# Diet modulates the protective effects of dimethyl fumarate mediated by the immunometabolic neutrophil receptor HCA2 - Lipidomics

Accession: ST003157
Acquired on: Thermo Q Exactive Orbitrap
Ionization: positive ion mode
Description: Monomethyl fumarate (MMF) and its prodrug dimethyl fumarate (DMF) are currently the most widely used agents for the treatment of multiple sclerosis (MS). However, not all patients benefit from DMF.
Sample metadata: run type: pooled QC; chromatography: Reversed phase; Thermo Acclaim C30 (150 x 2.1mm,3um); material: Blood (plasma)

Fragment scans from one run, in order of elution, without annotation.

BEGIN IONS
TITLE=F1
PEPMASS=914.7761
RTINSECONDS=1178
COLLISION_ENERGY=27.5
91.9531 100
782.4016 14
95.0855 13
377.0947 13
98.9338 13
113.0980 11
63.9117 11
219.0166 11
93.0471 10
71.9900 10
END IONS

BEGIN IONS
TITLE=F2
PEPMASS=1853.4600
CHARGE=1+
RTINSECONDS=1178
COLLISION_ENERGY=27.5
975.7436 100
949.7332 90
645.4909 72
925.7235 51
976.7556 44
967.0393 44
1506.6042 42
702.8628 41
1314.2872 40
926.7424 39
944.1366 39
452.2486 38
504.5646 35
513.2913 33
END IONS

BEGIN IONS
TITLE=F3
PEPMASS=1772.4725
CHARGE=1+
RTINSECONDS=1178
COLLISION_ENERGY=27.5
1243.8561 100
691.1255 93
337.2750 90
460.7117 86
718.9815 83
282.8980 79
495.2593 73
176.4252 66
173.3655 55
150.5843 49
129.5153 46
END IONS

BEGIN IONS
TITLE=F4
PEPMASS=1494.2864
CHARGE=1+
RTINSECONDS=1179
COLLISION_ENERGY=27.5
771.6497 100
745.6355 51
467.4105 7
523.4725 6
549.4888 5
489.3942 5
517.4208 5
495.4405 5
571.4694 5
543.4378 4
461.3616 4
545.4559 4
521.4587 4
END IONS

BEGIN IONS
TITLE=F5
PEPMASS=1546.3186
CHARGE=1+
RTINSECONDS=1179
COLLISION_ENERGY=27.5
823.6812 100
797.6648 35
745.6335 20
771.6507 17
541.4254 9
543.4401 7
521.4587 7
623.5075 7
519.4454 5
END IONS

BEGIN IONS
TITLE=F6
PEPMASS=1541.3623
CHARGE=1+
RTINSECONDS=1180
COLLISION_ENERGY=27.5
519.4421 100
521.4586 83
601.5209 58
495.4444 42
467.4101 40
547.4705 31
575.5015 31
109.1016 27
183.1750 25
549.4871 23
523.4734 18
135.1174 18
439.3836 12
725.1147 11
END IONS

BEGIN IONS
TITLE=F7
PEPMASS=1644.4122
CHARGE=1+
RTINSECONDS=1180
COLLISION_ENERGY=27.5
599.5035 100
623.5046 94
1489.4897 55
1225.6382 50
1016.0900 48
203.1798 44
499.3648 43
803.1934 43
368.0002 41
219.2195 37
328.6471 35
256.1167 32
245.9279 31
163.9182 28
END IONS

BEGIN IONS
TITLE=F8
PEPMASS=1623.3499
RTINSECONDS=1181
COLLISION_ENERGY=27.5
900.7159 100
899.7166 90
847.6845 37
1580.9186 35
479.1269 30
504.7431 27
1123.3932 26
547.4802 25
225.6578 21
121.3660 15
120.5665 14
123.9398 13
END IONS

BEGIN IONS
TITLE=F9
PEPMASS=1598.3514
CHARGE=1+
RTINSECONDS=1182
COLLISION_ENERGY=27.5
823.6811 100
824.6862 96
797.6682 85
798.6677 71
849.6926 26
541.4264 22
850.7024 12
543.4419 12
876.7192 12
875.7162 11
517.4237 10
521.4619 8
544.4478 8
542.4290 8
END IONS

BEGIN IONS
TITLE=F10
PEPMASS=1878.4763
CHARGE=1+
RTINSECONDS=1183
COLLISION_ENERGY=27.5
975.7440 100
925.7246 54
976.7496 46
926.7243 27
645.4860 25
671.5038 15
647.5029 7
1382.4124 7
779.4956 7
337.2783 6
421.6238 6
599.4979 6
617.0724 5
187.1477 5
END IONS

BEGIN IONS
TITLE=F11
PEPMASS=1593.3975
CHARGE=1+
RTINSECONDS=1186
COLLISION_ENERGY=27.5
547.4751 100
449.3898 97
1097.6299 96
949.0067 77
833.8307 74
248.6360 72
138.8116 61
220.2885 55
158.4546 48
150.0267 45
167.4882 44
151.5124 42
END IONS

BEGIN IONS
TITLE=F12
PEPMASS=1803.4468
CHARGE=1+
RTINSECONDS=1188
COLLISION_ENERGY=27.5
975.7442 100
925.7261 69
976.7490 54
899.7043 44
949.7188 44
900.7206 40
926.7397 34
849.6996 32
950.7329 28
645.4933 23
693.4916 21
671.5024 18
850.7021 15
875.7133 14
END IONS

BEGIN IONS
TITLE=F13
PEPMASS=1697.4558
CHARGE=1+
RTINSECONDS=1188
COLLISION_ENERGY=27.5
573.4869 100
599.5048 82
547.4783 46
263.2419 18
664.8698 17
1030.5612 16
495.4472 14
123.1175 12
245.2272 11
155.0515 10
187.7699 9
157.1266 8
END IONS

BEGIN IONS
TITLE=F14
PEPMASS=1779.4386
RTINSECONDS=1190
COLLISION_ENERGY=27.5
899.7123 100
600.5090 94
901.7266 84
599.5042 73
925.7266 68
900.7169 61
601.5117 47
902.7306 41
621.4867 38
926.7339 33
875.7092 28
951.7510 23
876.7184 19
263.2369 14
END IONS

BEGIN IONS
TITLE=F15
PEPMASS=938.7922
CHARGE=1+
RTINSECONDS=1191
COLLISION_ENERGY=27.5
91.9541 100
723.3164 43
124.8430 33
END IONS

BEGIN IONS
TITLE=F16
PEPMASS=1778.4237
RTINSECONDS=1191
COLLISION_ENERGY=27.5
600.5085 100
599.5056 97
601.5119 38
899.7131 30
901.7272 22
263.2375 17
925.7269 11
621.4861 8
264.2414 7
123.1166 7
337.2747 7
133.1012 6
149.1325 5
951.7421 5
END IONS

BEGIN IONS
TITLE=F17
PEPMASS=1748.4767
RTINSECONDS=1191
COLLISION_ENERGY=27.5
599.5028 100
800.7364 24
663.0522 23
573.4839 23
656.4807 21
391.4406 21
411.3947 19
292.6953 18
323.1769 17
246.8132 16
166.0584 14
133.1013 13
126.0840 10
END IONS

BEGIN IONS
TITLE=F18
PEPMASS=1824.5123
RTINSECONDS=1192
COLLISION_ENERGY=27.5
599.5089 100
1501.8287 46
901.7325 41
371.3589 38
833.5768 37
217.1572 28
452.8759 27
173.8676 25
186.6137 23
127.9178 20
END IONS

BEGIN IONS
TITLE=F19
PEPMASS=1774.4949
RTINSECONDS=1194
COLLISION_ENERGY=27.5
599.5056 100
549.4902 28
600.5090 23
575.5063 14
573.4925 12
123.1164 11
135.1166 8
263.2364 8
850.4323 8
245.2274 7
161.1329 6
320.6787 6
274.7544 6
241.1975 6
END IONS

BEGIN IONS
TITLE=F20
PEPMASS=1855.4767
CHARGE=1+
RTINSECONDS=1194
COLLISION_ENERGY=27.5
975.7436 100
976.7531 54
951.7496 40
901.7336 37
671.5117 31
925.7275 27
647.5051 25
1658.2485 23
502.5829 19
492.1281 16
381.6374 15
371.7683 15
372.2298 14
272.1037 14
END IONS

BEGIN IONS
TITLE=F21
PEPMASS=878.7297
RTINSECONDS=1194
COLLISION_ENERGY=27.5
878.7247 100
91.9504 37
550.4932 20
311.2374 19
95.0859 19
844.4454 14
109.1013 13
121.1016 12
69.0703 11
81.0699 11
67.0542 11
70.0104 10
END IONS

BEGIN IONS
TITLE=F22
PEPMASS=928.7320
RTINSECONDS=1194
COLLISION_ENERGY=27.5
928.7396 100
91.9518 76
531.0378 23
95.0858 19
172.2059 16
END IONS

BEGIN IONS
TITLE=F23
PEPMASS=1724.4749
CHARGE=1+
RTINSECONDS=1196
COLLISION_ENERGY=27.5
599.5042 100
573.4852 52
575.5060 52
597.4953 37
600.5130 31
601.5211 19
135.1173 18
547.4774 18
1452.2371 17
1473.9720 17
121.1016 15
549.4955 14
598.6679 14
956.8214 14
END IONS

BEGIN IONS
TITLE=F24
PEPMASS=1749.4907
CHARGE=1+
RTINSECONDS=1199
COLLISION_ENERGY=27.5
599.5049 100
600.5085 45
597.4916 44
575.5038 40
573.4916 34
601.5189 24
576.5121 19
598.4951 15
263.2385 13
261.2219 12
135.1173 11
123.1171 11
337.2765 10
121.1014 10
END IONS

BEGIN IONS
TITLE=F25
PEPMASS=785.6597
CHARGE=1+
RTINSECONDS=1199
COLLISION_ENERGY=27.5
785.6636 100
91.9487 68
184.0742 67
768.7293 25
411.9740 24
695.9236 23
95.0861 23
692.4036 23
165.1669 22
301.8086 22
64.0308 19
END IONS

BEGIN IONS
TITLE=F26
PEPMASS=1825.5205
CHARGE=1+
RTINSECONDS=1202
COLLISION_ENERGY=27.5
599.5046 100
601.5234 73
339.2899 66
625.5240 62
575.5008 49
597.4943 32
576.5120 30
135.1166 28
203.1797 26
133.1015 26
159.1170 19
337.2750 19
163.1479 18
600.5195 17
END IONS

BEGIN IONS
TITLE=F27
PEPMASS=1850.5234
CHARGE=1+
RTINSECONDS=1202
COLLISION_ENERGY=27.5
575.5063 100
625.5228 90
339.2905 73
576.5109 53
647.5089 39
601.5157 38
203.1796 36
133.1014 32
131.0851 31
135.1171 30
147.1166 28
1295.0924 28
649.5180 26
157.1015 26
END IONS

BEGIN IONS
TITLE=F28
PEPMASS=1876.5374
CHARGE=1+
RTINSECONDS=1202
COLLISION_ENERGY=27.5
339.2914 100
601.5199 78
625.5208 57
203.1808 52
649.5266 47
647.5054 43
161.1324 34
1762.3621 34
766.7696 33
147.1167 27
302.2599 26
549.1042 24
135.1171 23
133.1014 23
END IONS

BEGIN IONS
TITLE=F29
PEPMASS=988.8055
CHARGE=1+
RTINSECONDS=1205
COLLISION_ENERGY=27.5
91.9497 100
91.9560 19
276.0060 13
640.5646 13
793.4315 13
183.9657 12
73.0422 11
132.1178 11
END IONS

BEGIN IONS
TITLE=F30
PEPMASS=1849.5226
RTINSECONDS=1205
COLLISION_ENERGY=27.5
575.5052 100
313.7980 61
500.6450 58
302.0264 52
END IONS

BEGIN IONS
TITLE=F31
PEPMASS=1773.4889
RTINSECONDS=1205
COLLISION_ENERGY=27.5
575.5056 100
708.0112 28
661.8716 27
617.7737 26
688.0104 26
689.2529 25
824.5931 24
380.5144 22
280.7335 20
197.0246 19
149.5712 14
END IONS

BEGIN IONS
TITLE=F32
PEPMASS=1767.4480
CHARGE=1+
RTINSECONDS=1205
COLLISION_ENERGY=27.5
925.7296 100
926.7421 53
921.3458 45
1157.3168 38
1079.5010 37
1306.4333 35
742.4921 35
359.3914 34
669.4979 33
396.6093 28
186.7499 26
164.6362 22
123.3599 17
END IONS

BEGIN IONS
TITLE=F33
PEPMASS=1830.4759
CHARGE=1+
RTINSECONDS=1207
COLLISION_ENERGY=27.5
951.7457 100
901.7300 62
952.7518 40
925.7288 30
647.5004 25
902.7307 20
977.7507 20
927.7514 19
926.7390 17
669.4896 11
597.4896 11
671.5011 10
978.7655 9
875.7164 9
END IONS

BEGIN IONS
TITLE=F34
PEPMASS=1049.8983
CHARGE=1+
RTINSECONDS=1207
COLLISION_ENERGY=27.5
184.0740 100
86.0966 7
264.2697 4
91.9535 4
125.0002 3
119.0860 3
END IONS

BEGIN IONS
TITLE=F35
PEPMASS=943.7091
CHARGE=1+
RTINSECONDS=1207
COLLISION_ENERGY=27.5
875.7004 100
91.9542 72
91.9483 55
632.5870 33
736.1068 30
701.4249 30
251.8005 29
107.9563 28
END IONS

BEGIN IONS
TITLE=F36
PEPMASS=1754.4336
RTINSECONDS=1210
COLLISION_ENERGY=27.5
977.7582 100
901.7366 48
875.7167 43
647.5070 28
927.7487 24
575.5060 22
602.5230 18
601.5250 17
951.7447 16
1688.3875 15
625.5234 13
779.5455 13
1455.4956 13
1024.0067 12
END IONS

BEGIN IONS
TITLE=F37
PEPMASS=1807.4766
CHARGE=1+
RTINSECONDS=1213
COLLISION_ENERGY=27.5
927.7444 100
901.7285 83
928.7477 50
902.7317 40
645.4868 18
623.5008 13
647.5005 9
597.4885 8
646.4942 8
621.4872 7
601.5223 7
575.5070 7
598.4978 4
624.5087 4
END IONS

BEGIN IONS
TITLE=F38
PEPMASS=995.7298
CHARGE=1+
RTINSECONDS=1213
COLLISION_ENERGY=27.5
927.7431 100
91.9516 25
623.5004 19
645.4822 16
647.5007 10
103.0827 7
601.5214 6
352.2054 6
583.7929 5
139.8896 5
321.1192 5
END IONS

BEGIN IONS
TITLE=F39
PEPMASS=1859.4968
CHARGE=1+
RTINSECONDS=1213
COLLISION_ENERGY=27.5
927.7429 100
953.7689 95
979.7751 81
928.7532 63
954.7698 41
978.7656 40
1746.0764 33
1592.7219 33
901.7321 31
362.5474 22
488.5827 20
150.0840 15
142.0311 15
END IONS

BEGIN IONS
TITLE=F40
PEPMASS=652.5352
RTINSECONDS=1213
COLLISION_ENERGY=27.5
95.0860 100
81.0702 85
91.9493 77
93.0703 62
91.9546 61
652.5341 55
91.0545 52
105.0703 52
67.0544 49
83.0856 47
69.0701 44
109.1016 41
133.1018 38
135.1173 35
END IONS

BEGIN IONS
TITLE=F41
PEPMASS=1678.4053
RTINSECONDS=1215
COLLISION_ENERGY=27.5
901.7272 100
927.7440 85
575.5037 28
576.5108 26
549.4890 22
601.5198 19
573.4904 18
602.5249 18
645.4874 18
574.4923 15
550.4911 13
577.5127 13
548.4769 11
547.4713 10
END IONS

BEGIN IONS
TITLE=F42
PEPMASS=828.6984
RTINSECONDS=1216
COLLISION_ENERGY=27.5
828.7078 100
91.9498 78
91.9559 23
321.8745 12
715.6072 11
132.8995 11
154.0382 11
249.2248 10
106.9801 10
END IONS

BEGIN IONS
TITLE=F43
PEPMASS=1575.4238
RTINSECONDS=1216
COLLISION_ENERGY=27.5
522.4645 100
523.4714 96
521.4604 91
525.4819 87
403.5057 86
312.9893 82
746.3856 81
127.5041 67
273.6073 67
159.0816 58
162.3582 56
109.1012 54
115.7238 42
END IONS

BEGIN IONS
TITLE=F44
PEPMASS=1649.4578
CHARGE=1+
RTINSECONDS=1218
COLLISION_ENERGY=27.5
575.5046 100
549.4896 76
601.5200 76
573.4893 67
547.4737 53
521.4579 44
577.5203 20
495.4412 20
523.4738 18
263.2381 14
123.1170 12
603.5329 11
135.1173 11
265.2527 10
END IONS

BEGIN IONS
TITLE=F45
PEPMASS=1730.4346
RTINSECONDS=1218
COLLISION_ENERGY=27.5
901.7276 100
927.7444 54
601.5201 40
602.5239 37
575.5039 36
851.7078 29
576.5096 26
603.5281 20
645.4869 20
953.7559 19
573.4885 19
574.4930 18
597.4857 15
825.6971 12
END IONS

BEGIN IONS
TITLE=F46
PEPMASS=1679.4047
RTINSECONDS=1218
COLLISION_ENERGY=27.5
927.7464 100
901.7283 83
902.7310 75
928.7496 52
575.5018 52
576.5060 42
550.4916 36
602.5240 32
603.5314 31
645.4836 30
549.4892 28
577.5147 26
574.4930 23
599.5078 21
END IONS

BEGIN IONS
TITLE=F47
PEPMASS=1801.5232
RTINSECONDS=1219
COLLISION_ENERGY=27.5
903.7488 100
575.5043 95
877.7255 85
851.7153 83
878.7357 68
625.3724 66
866.2565 66
601.5254 54
353.1777 51
203.9556 44
226.0465 44
200.6810 40
182.9800 35
154.7041 32
END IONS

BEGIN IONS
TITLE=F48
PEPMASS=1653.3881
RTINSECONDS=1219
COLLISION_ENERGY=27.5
901.7288 100
902.7397 77
602.5267 57
575.5032 55
603.5363 47
576.5142 43
601.5189 35
577.5122 34
548.4849 30
549.4927 29
550.4918 23
1532.8678 20
336.9977 13
332.2882 13
END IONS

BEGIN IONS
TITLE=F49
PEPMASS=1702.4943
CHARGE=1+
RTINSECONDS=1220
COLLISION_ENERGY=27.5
575.5053 100
601.5204 57
599.5048 56
576.5085 34
549.4896 30
573.4886 28
263.2376 20
602.5235 19
600.5090 19
547.4745 16
123.1172 12
574.4928 12
550.4924 9
121.1015 9
END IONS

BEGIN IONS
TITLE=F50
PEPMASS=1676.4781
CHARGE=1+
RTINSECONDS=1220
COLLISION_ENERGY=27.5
575.5051 100
599.5054 59
601.5217 56
576.5079 42
549.4896 28
600.5067 27
602.5233 24
573.4900 24
547.4772 22
523.4742 21
263.2386 20
521.4569 14
135.1173 13
123.1173 11
END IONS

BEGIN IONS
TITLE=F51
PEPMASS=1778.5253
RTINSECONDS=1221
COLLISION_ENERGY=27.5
575.5049 100
601.5208 71
599.5052 45
576.5082 29
602.5231 25
263.2384 17
625.5249 13
649.5176 13
123.1172 13
600.5091 13
135.1165 12
337.2755 11
623.5082 11
339.2904 11
END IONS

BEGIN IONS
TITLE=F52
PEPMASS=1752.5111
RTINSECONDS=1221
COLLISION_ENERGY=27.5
575.5054 100
599.5048 53
601.5203 49
576.5081 22
263.2382 14
549.4899 12
313.2764 12
203.1799 11
123.1168 10
600.5094 9
135.1167 9
577.5260 9
121.1014 9
573.4930 8
END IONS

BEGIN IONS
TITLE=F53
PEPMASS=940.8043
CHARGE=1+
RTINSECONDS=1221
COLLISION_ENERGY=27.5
91.9497 100
264.2707 48
91.9558 22
680.6671 17
104.8519 15
543.4942 15
298.2690 14
162.1053 14
374.9083 14
102.9852 13
84.0632 12
END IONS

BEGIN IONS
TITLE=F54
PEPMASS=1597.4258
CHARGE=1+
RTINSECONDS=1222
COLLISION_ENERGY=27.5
1013.3351 100
575.5060 89
778.9257 87
549.4923 78
298.2033 77
147.5051 64
186.2804 50
115.5609 37
END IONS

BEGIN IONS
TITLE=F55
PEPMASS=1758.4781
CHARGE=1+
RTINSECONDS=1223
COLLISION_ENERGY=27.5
903.7440 100
877.7285 81
904.7473 55
878.7316 43
621.4872 22
623.5027 21
597.4871 14
601.5201 12
599.5043 10
575.5050 8
622.4903 7
624.5073 6
598.4910 4
602.5262 4
END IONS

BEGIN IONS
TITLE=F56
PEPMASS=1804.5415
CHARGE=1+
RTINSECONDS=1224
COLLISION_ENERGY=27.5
575.5051 100
601.5208 87
599.5059 58
649.5214 37
603.5380 31
602.5251 29
577.5206 27
576.5065 26
339.2904 24
135.1172 18
265.2532 18
625.5251 15
337.2736 15
263.2376 15
END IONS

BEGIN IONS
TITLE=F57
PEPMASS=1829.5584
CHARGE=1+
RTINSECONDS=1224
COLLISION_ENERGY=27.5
601.5206 100
599.5025 51
603.5353 47
602.5243 36
339.2906 26
649.5247 23
265.2529 22
575.5018 20
627.5364 16
133.1011 14
135.1166 14
149.1324 13
604.5440 12
263.2383 12
END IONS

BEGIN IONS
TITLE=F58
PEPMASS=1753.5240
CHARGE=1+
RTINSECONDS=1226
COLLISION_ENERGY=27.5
601.5209 100
599.5056 100
575.5055 79
602.5244 31
600.5095 30
576.5079 23
263.2377 20
135.1172 10
121.1015 10
123.1171 10
265.2534 9
245.2269 7
163.1487 7
573.4899 7
END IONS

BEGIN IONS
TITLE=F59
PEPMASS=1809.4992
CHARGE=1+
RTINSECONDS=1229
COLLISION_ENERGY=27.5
928.7484 100
903.7452 99
927.7453 89
929.7565 85
954.7636 82
953.7594 54
904.7474 50
878.7285 27
671.5018 25
623.5028 24
955.7678 24
672.5079 23
877.7205 22
601.5178 20
END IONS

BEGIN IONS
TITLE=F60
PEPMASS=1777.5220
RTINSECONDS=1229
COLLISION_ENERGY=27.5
577.5211 100
575.5069 92
599.5057 49
649.5254 31
623.5082 19
313.2752 16
239.2381 13
123.1169 13
339.2914 13
265.2540 11
1576.0797 10
293.2282 9
1086.3885 9
1071.9059 9
END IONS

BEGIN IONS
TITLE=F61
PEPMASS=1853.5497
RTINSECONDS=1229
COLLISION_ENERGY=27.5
903.7472 100
577.5182 39
1022.3640 37
290.9552 30
164.6436 22
END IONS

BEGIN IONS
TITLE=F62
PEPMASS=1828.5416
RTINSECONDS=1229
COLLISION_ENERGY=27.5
577.5224 100
904.7518 56
878.7330 42
877.7372 36
575.5051 32
649.5209 31
1281.4706 30
945.9869 30
1044.9078 26
660.1482 22
548.9088 21
294.3495 20
313.2751 20
325.9547 17
END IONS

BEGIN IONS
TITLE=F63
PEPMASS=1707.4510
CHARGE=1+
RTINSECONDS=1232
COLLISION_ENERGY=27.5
878.7416 100
852.7219 87
851.7204 74
877.7377 73
865.7285 54
904.7474 36
903.7542 29
1099.2123 27
623.4958 24
503.4300 23
245.9319 19
388.4736 19
273.4583 19
407.7006 19
END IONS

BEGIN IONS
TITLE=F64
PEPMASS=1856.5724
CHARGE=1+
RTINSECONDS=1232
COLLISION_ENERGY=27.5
577.5201 100
601.5255 88
651.5429 80
627.5369 72
339.2913 50
603.5339 49
649.5214 47
575.5062 47
1381.3495 47
135.1166 42
265.2542 41
320.6867 39
147.1167 32
230.2643 28
END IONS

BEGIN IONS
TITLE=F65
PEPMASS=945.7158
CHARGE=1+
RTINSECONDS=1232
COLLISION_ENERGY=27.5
877.7252 100
91.9514 39
597.4940 12
621.4862 12
599.5079 12
600.2798 8
END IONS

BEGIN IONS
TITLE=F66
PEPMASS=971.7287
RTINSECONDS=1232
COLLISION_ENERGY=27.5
903.7468 100
91.9514 25
623.4932 12
621.4895 10
588.7556 7
81.0703 6
133.8797 5
67.9309 5
268.9925 5
118.9214 5
69.0843 5
END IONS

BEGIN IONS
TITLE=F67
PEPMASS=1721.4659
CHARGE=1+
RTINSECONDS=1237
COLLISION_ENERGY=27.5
903.7430 100
904.7540 55
877.7309 34
1712.4585 27
1312.1624 27
329.4508 22
402.1202 22
460.2205 21
291.3586 20
369.6352 19
285.5879 17
168.5795 15
167.1548 14
142.0826 14
END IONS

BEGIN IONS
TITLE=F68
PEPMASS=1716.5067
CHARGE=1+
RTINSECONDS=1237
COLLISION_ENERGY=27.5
903.7440 100
904.7477 67
834.7581 15
599.5037 13
647.5026 11
835.7609 10
577.5199 9
621.4843 8
600.5093 4
622.4908 4
625.5219 3
END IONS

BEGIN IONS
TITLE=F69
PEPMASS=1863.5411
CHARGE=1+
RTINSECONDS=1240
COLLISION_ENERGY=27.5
929.7649 100
955.7813 73
930.7711 63
956.7834 40
1616.4197 38
1096.4222 33
296.1699 26
241.9386 19
142.1689 19
139.4572 17
154.0504 17
137.2819 17
END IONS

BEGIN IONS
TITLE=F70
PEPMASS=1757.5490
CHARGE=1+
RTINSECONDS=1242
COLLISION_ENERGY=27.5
601.5205 100
603.5364 71
575.5053 59
577.5200 28
265.2533 17
339.2906 13
604.5409 10
121.1016 10
578.5233 9
135.1172 8
576.5090 7
549.4897 7
123.1173 7
203.1804 6
END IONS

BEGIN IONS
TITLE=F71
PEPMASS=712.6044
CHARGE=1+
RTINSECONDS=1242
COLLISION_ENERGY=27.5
91.9519 100
291.1421 21
179.6665 20
83.8598 18
83.5014 17
116.3890 17
66.8784 15
50.9004 13
51.5388 13
END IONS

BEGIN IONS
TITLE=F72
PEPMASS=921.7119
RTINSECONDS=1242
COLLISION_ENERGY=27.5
853.7288 100
91.9498 35
95.0857 12
571.4670 12
597.4827 12
599.5051 12
265.2552 10
258.0498 10
121.1010 9
158.8673 9
164.9841 9
222.1521 8
83.0599 8
172.8251 8
END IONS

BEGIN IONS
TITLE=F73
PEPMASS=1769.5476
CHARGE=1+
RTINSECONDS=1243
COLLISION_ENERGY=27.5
956.7843 100
955.7767 82
601.5212 77
603.5330 64
883.3486 49
1178.9506 43
532.6976 39
296.2115 33
340.1332 33
152.1178 29
174.5112 26
156.6306 25
END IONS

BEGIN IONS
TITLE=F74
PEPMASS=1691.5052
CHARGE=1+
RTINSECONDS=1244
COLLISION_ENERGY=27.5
879.7441 100
880.7477 72
834.7566 36
835.7620 23
597.4865 12
623.5030 11
599.5037 10
592.5306 8
575.5029 7
601.5208 6
570.5499 6
577.5157 5
624.5089 5
598.4919 4
END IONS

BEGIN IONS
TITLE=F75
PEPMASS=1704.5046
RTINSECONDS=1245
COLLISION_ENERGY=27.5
575.5087 100
577.5215 70
601.5222 44
549.4884 35
1529.5742 29
848.8630 28
522.4484 27
611.9529 25
640.5994 22
209.8873 21
123.1170 20
281.2180 19
275.8234 19
275.2250 19
END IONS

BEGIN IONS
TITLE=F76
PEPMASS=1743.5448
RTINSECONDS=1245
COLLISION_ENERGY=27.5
930.7670 100
929.7631 65
931.7605 53
641.4628 38
364.6931 35
322.1467 30
194.6113 29
375.6404 27
300.3064 25
182.3597 21
122.3846 20
143.7283 20
124.8403 15
END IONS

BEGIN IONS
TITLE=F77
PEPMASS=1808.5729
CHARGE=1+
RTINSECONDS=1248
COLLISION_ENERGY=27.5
603.5364 100
601.5200 77
577.5221 76
651.5375 35
575.5049 31
265.2535 24
578.5250 23
604.5414 23
339.2902 23
602.5254 19
135.1165 18
576.5096 11
337.2740 10
625.5253 10
END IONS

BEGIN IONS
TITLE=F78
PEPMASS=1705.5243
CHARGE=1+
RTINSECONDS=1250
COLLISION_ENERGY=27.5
575.5054 100
577.5208 61
601.5211 56
576.5083 38
551.5052 26
602.5243 22
578.5240 22
549.4897 21
603.5360 13
265.2535 10
263.2377 9
239.2376 9
123.1172 7
552.5107 7
END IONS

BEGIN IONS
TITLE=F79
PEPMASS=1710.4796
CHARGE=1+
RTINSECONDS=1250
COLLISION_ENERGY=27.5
879.7438 100
853.7283 64
880.7471 57
854.7323 37
597.4876 21
905.7576 17
575.5049 14
623.5018 12
906.7637 9
601.5201 9
599.5024 8
577.5200 7
598.4924 6
624.5055 5
END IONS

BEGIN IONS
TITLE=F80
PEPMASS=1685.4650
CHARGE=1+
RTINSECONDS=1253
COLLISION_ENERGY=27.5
879.7433 100
853.7296 98
880.7508 69
854.7294 61
905.7662 36
827.7169 33
906.7600 33
597.4929 26
828.7170 23
575.5093 17
1285.9727 13
577.5154 12
598.5021 12
423.6002 12
END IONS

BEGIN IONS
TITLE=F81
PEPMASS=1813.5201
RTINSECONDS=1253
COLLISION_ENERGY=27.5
955.7747 100
929.7573 85
604.5361 54
603.5386 53
956.7847 53
905.7639 50
578.5256 39
879.7544 38
930.7704 32
628.5463 30
605.5483 27
629.5472 26
625.5267 26
601.5204 25
END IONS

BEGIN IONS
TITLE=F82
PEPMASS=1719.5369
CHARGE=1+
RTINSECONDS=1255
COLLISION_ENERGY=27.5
577.5217 100
575.5017 71
601.5203 64
563.5046 56
589.5209 44
603.5422 38
578.5293 28
564.5104 20
602.5254 20
576.5101 18
265.2556 18
604.5403 15
121.1017 14
590.5275 13
END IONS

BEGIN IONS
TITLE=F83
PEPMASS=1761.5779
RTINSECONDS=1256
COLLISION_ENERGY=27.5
577.5223 100
601.5244 93
905.7589 65
603.5325 62
604.5435 53
579.5300 52
578.5255 47
602.5269 46
575.5047 45
633.0524 32
354.4536 29
389.8276 29
267.2648 25
234.2770 24
END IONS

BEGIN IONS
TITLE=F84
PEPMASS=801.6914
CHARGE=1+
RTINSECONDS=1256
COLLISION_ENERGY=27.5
801.6938 100
91.9499 33
545.4551 21
184.0742 17
343.2068 15
280.9092 15
716.3978 14
726.7637 14
82.9984 12
57.0705 12
109.1018 11
END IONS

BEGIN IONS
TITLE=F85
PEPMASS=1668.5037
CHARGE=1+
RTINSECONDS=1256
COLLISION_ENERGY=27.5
931.7772 100
905.7639 79
575.5078 42
1540.8062 40
551.5111 37
1118.6906 34
764.8196 33
413.6039 30
281.6256 28
359.7811 27
360.9854 25
192.4808 23
157.8648 21
181.7472 20
END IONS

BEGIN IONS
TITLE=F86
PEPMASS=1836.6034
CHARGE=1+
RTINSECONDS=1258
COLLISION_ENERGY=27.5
603.5400 100
577.5214 65
627.5391 54
1781.2225 44
1134.7338 39
1435.0419 37
1146.0767 34
921.8737 32
339.2918 32
504.1378 27
437.1432 26
346.1922 26
523.2042 25
271.2464 22
END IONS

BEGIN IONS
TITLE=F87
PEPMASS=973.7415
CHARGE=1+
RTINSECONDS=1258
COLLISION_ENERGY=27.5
905.7590 100
91.9486 20
91.9546 12
623.5031 11
599.4983 11
635.8514 11
679.1113 11
122.8843 8
172.1796 8
81.0699 8
169.7921 8
87.0242 7
END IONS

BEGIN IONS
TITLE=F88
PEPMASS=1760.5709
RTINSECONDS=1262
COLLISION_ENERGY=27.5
577.5199 100
603.5361 82
578.5225 28
604.5392 28
601.5244 24
265.2540 22
135.1169 13
313.2751 12
121.1014 10
339.2911 9
247.2422 8
579.5404 7
703.4860 7
580.5275 7
END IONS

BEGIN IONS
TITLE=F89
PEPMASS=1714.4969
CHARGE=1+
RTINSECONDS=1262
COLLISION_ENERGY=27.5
881.7605 100
855.7420 58
599.5027 24
577.5181 17
625.5217 9
603.5367 6
551.5068 5
578.5246 5
882.7651 4
854.7368 4
579.5283 3
END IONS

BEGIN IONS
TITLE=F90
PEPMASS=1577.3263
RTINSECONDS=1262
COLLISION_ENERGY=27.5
578.5257 100
579.5259 71
577.5199 70
605.5430 56
881.7626 51
604.5405 41
580.5333 29
603.5377 29
606.5504 16
1575.0059 14
924.7699 11
789.2791 11
265.2549 11
396.9751 10
END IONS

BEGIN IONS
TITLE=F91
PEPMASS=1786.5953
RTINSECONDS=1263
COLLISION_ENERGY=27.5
603.5364 100
577.5214 91
605.5494 61
265.2541 30
339.2917 26
578.5267 22
604.5397 20
627.5397 20
203.1797 18
135.1168 14
625.5284 12
629.5602 12
341.3064 11
606.5590 10
END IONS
